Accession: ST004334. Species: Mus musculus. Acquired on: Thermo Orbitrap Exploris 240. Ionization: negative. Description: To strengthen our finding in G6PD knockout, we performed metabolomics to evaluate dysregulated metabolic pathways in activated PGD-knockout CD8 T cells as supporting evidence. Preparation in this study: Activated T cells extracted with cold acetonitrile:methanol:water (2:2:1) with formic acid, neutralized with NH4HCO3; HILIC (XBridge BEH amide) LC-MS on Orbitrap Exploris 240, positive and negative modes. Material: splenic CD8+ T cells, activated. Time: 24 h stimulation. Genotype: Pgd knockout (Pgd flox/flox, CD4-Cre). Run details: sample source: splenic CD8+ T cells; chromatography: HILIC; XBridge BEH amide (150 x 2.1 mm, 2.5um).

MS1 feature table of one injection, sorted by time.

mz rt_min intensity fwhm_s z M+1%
614.929 15.36 2.4e5 14 - -
248.985 15.36 1.0e5 26 - -
232.966 15.36 9.2e4 18 - -
618.923 15.36 8.9e4 8 - -
626.939 15.36 8.0e4 9 - -
503.933 15.36 7.8e4 11 - -
510.962 15.36 7.3e4 12 - -
446.929 15.36 6.3e4 8 - -
592.947 15.36 6.2e4 13 - -
600.935 15.36 5.0e4 6 - -
138.988 15.36 4.7e4 7 - -
246.973 15.36 4.6e4 10 - -
388.921 15.36 4.3e4 10 - -
227.691 15.38 3.5e5 11 - -
606.942 15.38 2.1e5 12 - -
532.955 15.38 1.3e5 15 - -
818.929 15.38 1.2e5 18 - -
435.951 15.38 8.9e4 17 - -
606.999 15.38 8.0e4 18 - -
686.870 15.38 6.9e4 14 - -
345.003 15.38 6.7e4 4 - -
466.925 15.38 6.6e4 8 - -
451.974 15.38 6.3e4 15 - -
476.450 15.38 5.8e4 7 - -
794.910 15.38 5.0e4 9 - -
604.867 15.38 4.9e4 9 - -
602.948 15.38 4.7e4 7 - -
590.968 15.39 5.7e5 17 - -
474.941 15.39 2.4e5 17 - -
712.964 15.39 2.0e5 17 - -
287.977 15.39 1.1e5 24 - -
736.925 15.39 9.9e4 16 - -
544.935 15.39 7.9e4 7 - -
141.034 15.39 6.2e4 11 - -
370.980 15.39 5.1e4 8 - -
573.927 15.39 4.0e4 9 - -
672.971 15.41 3.6e5 16 1 17
540.913 15.41 2.5e5 13 - -
116.973 15.41 1.5e5 36 - -
688.946 15.41 1.5e5 36 - -
512.958 15.41 1.4e5 14 - -
580.906 15.41 1.1e5 22 - -
884.900 15.41 8.7e4 14 - -
577.921 15.41 8.2e4 10 - -
648.445 15.41 6.1e4 8 - -
118.970 15.41 5.8e4 12 - -
607.443 15.41 5.7e4 5 - -
485.003 15.42 6.0e5 27 - -
556.944 15.42 3.0e5 26 - -
475.950 15.42 2.8e5 15 - -
569.934 15.42 2.0e5 21 - -
778.936 15.42 1.7e5 16 - -
573.956 15.42 1.7e5 14 2 38
565.941 15.42 1.6e5 14 - -
487.930 15.42 1.5e5 13 - -
553.960 15.42 1.5e5 17 - -
860.939 15.42 1.2e5 16 - -
728.881 15.42 1.2e5 18 - -
802.897 15.42 1.2e5 12 - -
794.967 15.42 1.1e5 21 - -
643.979 15.42 8.7e4 15 - -
548.929 15.42 8.4e4 12 - -
568.010 15.42 7.3e4 19 - -
656.460 15.42 5.7e4 4 - -
129.056 15.42 5.5e4 7 - -
518.931 15.42 5.4e4 10 - -
754.974 15.44 2.2e5 18 - -
223.013 15.44 1.7e5 11 - -
166.984 15.44 1.2e5 12 - -
454.944 15.44 1.2e5 15 - -
700.926 15.44 1.1e5 8 - -
663.917 15.44 1.1e5 8 - -
810.884 15.44 1.1e5 21 - -
630.933 15.44 1.1e5 21 - -
227.005 15.44 8.5e4 9 - -
659.925 15.44 8.1e4 10 - -
676.965 15.45 1.9e5 23 2 44
635.964 15.45 1.7e5 15 - -
614.958 15.45 1.4e5 15 - -
221.031 15.45 1.3e5 11 - -
942.942 15.45 1.0e5 23 - -
591.971 15.45 8.7e4 16 - -
616.939 15.45 8.5e4 5 - -
75.009 15.45 7.4e4 51 - -
716.926 15.45 7.2e4 15 - -
782.930 15.45 5.3e4 6 - -
966.904 15.45 5.2e4 6 - -
483.965 15.47 4.3e5 31 - -
594.962 15.47 2.0e5 18 2 42
267.091 15.47 1.1e5 14 - -
491.952 15.47 9.3e4 16 - -
529.434 15.47 8.2e4 7 - -
521.966 15.47 7.6e4 8 - -
563.956 15.47 7.6e4 7 - -
96.757 15.47 6.6e4 6 - -
223.013 15.48 2.3e5 9 - -
836.977 15.48 1.3e5 24 - -
248.997 15.48 1.3e5 31 - -
141.003 15.48 1.1e5 6 - -
667.941 15.48 8.6e4 11 - -
534.987 15.48 7.9e4 15 - -
554.461 15.48 6.6e4 14 - -
876.970 15.48 6.6e4 9 - -
182.989 15.48 4.7e4 20 - -
655.960 15.50 1.4e5 24 - -
578.451 15.50 1.1e5 27 - -
729.948 15.50 1.1e5 21 - -
246.978 15.50 1.1e5 15 - -
602.977 15.50 1.0e5 18 - -
705.986 15.50 9.8e4 11 - -
422.992 15.50 8.0e4 17 - -
734.930 15.50 5.5e4 5 - -
86.255 15.50 4.8e4 5 - -
265.075 15.51 4.3e5 33 - -
528.932 15.51 1.9e5 25 - -
826.916 15.51 1.8e5 32 - -
717.967 15.51 1.5e5 20 - -
345.028 15.51 1.2e5 9 - -
517.955 15.51 1.2e5 24 - -
469.051 15.51 1.1e5 5 - -
140.979 15.51 1.1e5 6 - -
799.970 15.51 8.7e4 7 - -
742.959 15.51 8.5e4 28 - -
640.946 15.51 7.6e4 9 - -
590.943 15.51 7.2e4 7 - -
774.966 15.51 5.7e4 5 - -
786.923 15.53 5.2e5 32 - -
396.971 15.53 1.7e5 29 - -
201.020 15.53 1.4e5 30 - -
709.938 15.53 6.6e4 8 - -
236.065 15.53 5.7e4 11 - -
693.440 15.54 1.7e5 28 - -
647.945 15.54 1.3e5 14 - -
900.931 15.54 1.1e5 18 - -
764.942 15.54 9.5e4 13 - -
541.966 15.54 9.2e4 12 - -
579.966 15.54 9.0e4 6 - -
611.437 15.54 7.6e4 17 - -
659.980 15.54 7.4e4 12 - -
852.952 15.54 7.3e4 12 - -
495.006 15.54 6.6e4 5 - -
141.010 15.56 3.5e5 5 - -
701.456 15.56 1.5e5 26 - -
345.003 15.56 1.4e5 20 - -
561.975 15.56 1.4e5 19 - -
671.934 15.56 1.4e5 22 - -
301.052 15.56 1.4e5 29 - -
731.013 15.56 1.3e5 24 - -
770.949 15.56 1.1e5 19 - -
623.983 15.56 1.0e5 16 - -
737.963 15.56 9.1e4 11 - -
412.966 15.56 6.3e4 17 - -
305.011 15.57 4.6e5 10 - -
700.955 15.57 3.9e5 26 - -
610.936 15.57 2.3e5 19 - -
305.008 15.57 2.0e5 10 - -
494.969 15.57 1.6e5 37 - -
664.985 15.57 1.2e5 16 - -
696.960 15.57 8.8e4 13 - -
486.006 15.57 8.3e4 28 - -
557.954 15.59 5.6e5 31 - -
618.951 15.59 3.9e5 26 - -
525.468 15.59 2.2e5 27 - -
413.002 15.59 1.6e5 29 - -
869.927 15.59 1.3e5 5 - -
641.091 15.59 9.2e4 17 - -
746.988 15.59 7.9e4 8 - -
990.921 15.59 6.6e4 9 - -
345.009 15.60 4.7e5 6 - -
681.459 15.60 4.7e5 22 - -
567.006 15.60 4.1e5 30 - -
263.009 15.60 3.4e5 6 - -
822.983 15.60 2.7e5 25 - -
223.029 15.60 2.6e5 16 - -
722.963 15.60 1.9e5 21 - -
442.963 15.60 1.6e5 33 - -
712.936 15.60 1.4e5 9 - -
517.452 15.60 1.2e5 32 - -
464.471 15.60 1.2e5 5 - -
223.031 15.60 9.9e4 12 - -
492.948 15.60 9.2e4 15 - -
918.982 15.60 8.7e4 10 - -
711.484 15.60 6.5e4 7 - -
635.949 15.60 6.2e4 7 - -
659.953 15.62 4.3e5 26 - -
927.970 15.62 3.6e5 23 - -
576.998 15.62 3.2e5 24 - -
628.980 15.62 3.0e5 5 - -
141.006 15.62 2.5e5 19 - -
886.965 15.62 2.0e5 12 - -
846.969 15.62 1.0e5 22 - -
141.050 15.62 9.7e4 23 - -
452.984 15.62 7.1e4 17 - -
305.049 15.62 5.9e4 5 - -
524.967 15.63 6.4e5 32 1 13
599.456 15.63 3.5e5 16 - -
815.944 15.63 3.4e5 24 - -
649.010 15.63 2.3e5 30 - -
741.004 15.63 2.2e5 16 - -
771.479 15.63 1.5e5 21 - -
